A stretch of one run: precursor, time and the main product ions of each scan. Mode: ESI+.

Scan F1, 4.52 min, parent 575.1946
m/z 575.1974=100; 572.0233=6; 532.2070=17; 531.2081=81; 513.1996=7; 490.1963=5; 489.1931=16; 472.1935=5; 471.1808=12; 469.2069=22; 427.2055=5; 385.0492=10; 369.1503=9; 333.0688=10; 311.0645=5; 177.0536=12

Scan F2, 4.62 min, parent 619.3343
m/z 617.1832=15; 602.0231=3; 559.0195=3; 558.0171=37; 541.0104=7; 540.0063=100; 478.9825=4; 477.9895=38; 475.9946=23; 457.9830=8; 455.9873=20; 416.9589=3; 415.9739=14; 413.9772=15; 411.9829=3; 395.9666=4; 393.9721=22; 391.9737=3; 373.9646=4; 371.9704=3; 353.9560=5; 352.9453=3; 351.9610=9; 349.9640=3; 333.9482=3; 331.9550=9; 329.9600=5; 311.9469=3; 309.9525=4; 291.9395=5; 290.9280=4; 289.9424=6; 287.9474=3; 269.9383=5; 125.9917=3; 120.0818=5

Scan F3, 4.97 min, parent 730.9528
m/z 730.9519=29; 719.4548=4; 673.4128=4; 672.9197=9; 672.4113=13; 644.0095=6; 622.0349=6; 616.8726=6; 616.3734=15; 615.8681=21; 601.8740=4; 560.8440=4; 560.3314=9; 559.8335=8; 559.3300=15; 545.8256=4; 511.3092=5; 510.8053=12; 496.8080=7; 453.2549=3; 441.3084=10; 367.2338=5; 310.2123=12; 232.1771=4; 231.1708=19; 226.9478=4; 211.1451=18; 198.1293=9; 197.1287=54; 185.1661=5; 183.1526=12; 170.1368=10; 169.1338=100; 131.0013=7; 86.0951=13; 70.0661=11

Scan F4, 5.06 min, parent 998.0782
m/z 998.0782=100; 940.0518=13; 939.5406=16; 939.0421=14; 900.4848=13; 898.5520=12; 883.4954=12; 882.9860=17; 882.4900=14; 844.4586=10; 843.4650=22; 777.9285=12; 731.4583=16; 730.3814=15; 702.3718=10; 672.4134=11; 535.2572=20; 534.2529=54; 506.2560=21; 441.3087=30; 421.1703=19; 406.2138=18; 405.2144=71; 310.2107=17; 292.1273=17; 277.1544=23; 258.1078=55; 249.1606=38; 241.0837=13; 231.1731=27; 211.1440=25; 197.1267=21; 183.1508=11; 169.1345=19; 136.0752=22; 101.0718=19

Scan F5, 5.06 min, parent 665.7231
m/z 626.3662=6; 623.0344=11; 622.0289=100; 559.3263=7; 540.0112=6; 405.2183=10; 393.2325=6; 332.8868=6; 292.1285=8; 258.1087=11; 250.1665=9; 249.1628=23; 231.1753=10; 230.1158=6; 199.1749=6; 197.1255=10; 183.1448=5; 169.1343=10; 136.0741=18; 118.0885=5; 101.0719=6; 86.0989=12

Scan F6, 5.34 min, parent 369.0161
m/z 358.1101=12; 357.0974=14; 343.0815=100; 329.1017=7; 315.0865=9; 229.0765=4; 181.0117=8; 163.0751=4

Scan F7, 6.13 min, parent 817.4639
m/z 817.4548=100; 197.0799=4

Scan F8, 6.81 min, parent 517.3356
m/z 474.2032=4; 473.1983=10; 461.2029=13; 456.1890=2; 455.1815=6; 185.0770=4; 184.0736=100; 167.9767=3; 125.0001=6; 104.1074=3; 86.0951=4

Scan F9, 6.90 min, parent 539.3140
m/z 485.2557=2; 484.2508=18; 483.2489=100; 467.2089=2; 449.1992=2; 337.2752=14; 200.9524=2; 146.9821=18; 104.1075=30; 86.0976=4

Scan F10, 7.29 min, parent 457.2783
m/z 457.2780=100; 136.9235=3

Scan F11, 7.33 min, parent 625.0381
m/z 623.0320=17; 622.0288=100; 558.0176=4; 540.0065=10; 477.9887=4; 475.9943=2; 455.9866=2; 393.9705=2

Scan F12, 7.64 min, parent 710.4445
m/z 710.4440=100; 184.0709=2; 177.1145=2

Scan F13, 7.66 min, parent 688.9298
m/z 688.9312=100; 448.9200=3

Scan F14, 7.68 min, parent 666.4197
m/z 666.4146=100; 622.0256=5; 487.2825=3; 262.9191=2; 184.0739=17

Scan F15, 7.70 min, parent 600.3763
m/z 600.3757=100; 597.8836=1; 597.3730=2; 301.1414=1; 200.9530=1; 177.1111=2; 133.0838=1; 131.0715=1

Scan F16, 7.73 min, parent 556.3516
m/z 556.3514=100; 553.8447=1; 553.3723=1; 553.3405=1; 133.0828=1

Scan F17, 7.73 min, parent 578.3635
m/z 578.3639=100; 575.3372=3

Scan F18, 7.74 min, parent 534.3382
m/z 534.3378=100; 262.9222=2; 177.1097=2; 89.0608=2

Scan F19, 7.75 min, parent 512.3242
m/z 512.3254=100; 509.8199=2; 509.3222=4; 258.9332=2; 89.0613=3

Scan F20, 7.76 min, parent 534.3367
m/z 534.3370=100; 531.3864=4

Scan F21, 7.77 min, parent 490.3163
m/z 490.3119=100; 487.7975=3; 409.1813=3; 133.0863=3; 128.9539=3

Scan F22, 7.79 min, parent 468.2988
m/z 468.2963=100; 80.9500=9

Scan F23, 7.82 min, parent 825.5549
m/z 825.5546=100; 203.0534=4

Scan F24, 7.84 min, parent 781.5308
m/z 781.5273=100; 226.9484=3; 216.9179=3; 200.9478=2; 184.0733=76; 125.0000=3

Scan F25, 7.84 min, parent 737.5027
m/z 737.5014=100; 644.0092=4; 253.1394=2; 184.0752=8

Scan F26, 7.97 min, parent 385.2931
m/z 385.2936=100; 324.3256=21

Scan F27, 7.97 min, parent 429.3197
m/z 429.3195=100; 312.2973=11; 311.2944=19; 226.9524=7; 107.0882=4

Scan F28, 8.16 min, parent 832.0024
m/z 832.0014=100; 575.4971=13; 309.2790=24; 184.0738=20; 177.1119=8

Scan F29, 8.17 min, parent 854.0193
m/z 854.0112=100; 575.5040=7; 309.2831=13; 283.0193=17; 200.9500=8; 133.0891=6

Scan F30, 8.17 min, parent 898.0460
m/z 898.0404=100; 895.4958=6; 831.4922=12; 309.2761=16

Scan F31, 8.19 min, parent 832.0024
m/z 831.9985=100; 575.5001=18; 424.8329=5; 310.2798=7; 309.2798=27; 184.0711=27; 133.0837=7

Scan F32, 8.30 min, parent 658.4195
m/z 658.4170=100; 656.3965=6; 635.7049=6; 179.0727=5

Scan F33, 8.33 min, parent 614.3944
m/z 614.3916=100

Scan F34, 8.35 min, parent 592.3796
m/z 592.3778=100; 184.0755=6; 80.9474=4

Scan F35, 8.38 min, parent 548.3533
m/z 548.3530=100; 546.4960=8; 494.0159=3

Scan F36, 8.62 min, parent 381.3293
m/z 381.3297=100; 365.3018=5; 363.3222=12; 145.0425=19; 131.0275=5; 129.0474=22; 127.0310=6; 111.0372=19

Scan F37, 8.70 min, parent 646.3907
m/z 646.3892=100; 644.0108=10; 309.2784=4

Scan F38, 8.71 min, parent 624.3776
m/z 622.0286=100; 558.0162=4; 540.0056=12; 477.9894=5; 475.9940=3; 455.9877=2; 393.9701=3

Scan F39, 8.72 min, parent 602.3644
m/z 602.3636=100; 310.2833=1; 309.2767=8; 200.9510=3; 181.0908=1; 128.9551=2

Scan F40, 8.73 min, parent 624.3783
m/z 622.0289=100; 558.0174=4; 540.0060=11; 477.9900=4; 475.9946=3; 455.9889=2; 393.9712=2

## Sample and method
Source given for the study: food metagenome
Mass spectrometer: maXis
This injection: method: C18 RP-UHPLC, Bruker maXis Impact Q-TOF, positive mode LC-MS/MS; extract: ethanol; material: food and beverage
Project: Global Foodomics dataset 3500
Keywords: food
Repository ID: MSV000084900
